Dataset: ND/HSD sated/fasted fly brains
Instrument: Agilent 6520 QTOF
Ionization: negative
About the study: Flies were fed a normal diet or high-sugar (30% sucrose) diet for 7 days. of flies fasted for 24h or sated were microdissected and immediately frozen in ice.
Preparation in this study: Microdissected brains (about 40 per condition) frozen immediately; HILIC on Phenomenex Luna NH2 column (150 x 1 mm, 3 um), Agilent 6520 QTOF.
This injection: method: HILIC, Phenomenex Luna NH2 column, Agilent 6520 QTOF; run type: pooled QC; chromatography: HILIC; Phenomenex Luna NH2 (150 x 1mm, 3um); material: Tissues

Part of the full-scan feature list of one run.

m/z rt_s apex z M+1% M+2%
128.035 769 2.2e4 1 8 -
210.038 769 2.8e3 - - -
263.011 769 2.8e3 - - -
328.983 770 7.3e3 1 12 -
410.986 770 5.7e3 - - -
150.017 770 3.7e3 - - -
181.008 770 3.1e3 - - -
246.980 772 8.2e3 - - -
368.975 773 3.7e3 - - -
286.972 778 4.2e3 1 10 -
352.943 778 2.5e3 - - -
176.983 782 1.2e4 - - -
204.970 782 3.3e3 - - -
294.902 786 2.9e3 - - -
198.965 788 3.1e3 - - -
188.939 801 5.7e3 - - -
254.959 807 3.2e3 - - -
135.029 832 2.9e3 - - -
207.069 838 3.9e3 - - -
173.104 845 7.2e3 - - -
978.987 848 3.7e3 2 82 -
964.970 861 3.6e3 2 90 -
337.077 881 5.4e3 1 20 -
194.939 885 2.7e3 - - -
1040.037 901 1.0e4 - - -
145.098 924 3.6e3 - - -
169.985 946 8.5e3 - - -
132.030 947 6.0e4 1 5 1
154.011 948 9.1e3 - - -
287.049 948 4.1e3 - - -
115.004 948 3.5e3 - - -
303.023 949 2.9e3 - - -
301.065 956 2.5e3 - - -
128.035 958 8.3e3 - - -
168.027 958 6.7e3 - - -
662.100 958 5.8e3 1 28 8
331.054 958 2.6e3 - - -
146.045 959 6.9e4 1 6 1
540.053 959 9.7e3 1 23 5
184.001 959 8.0e3 1 8 9
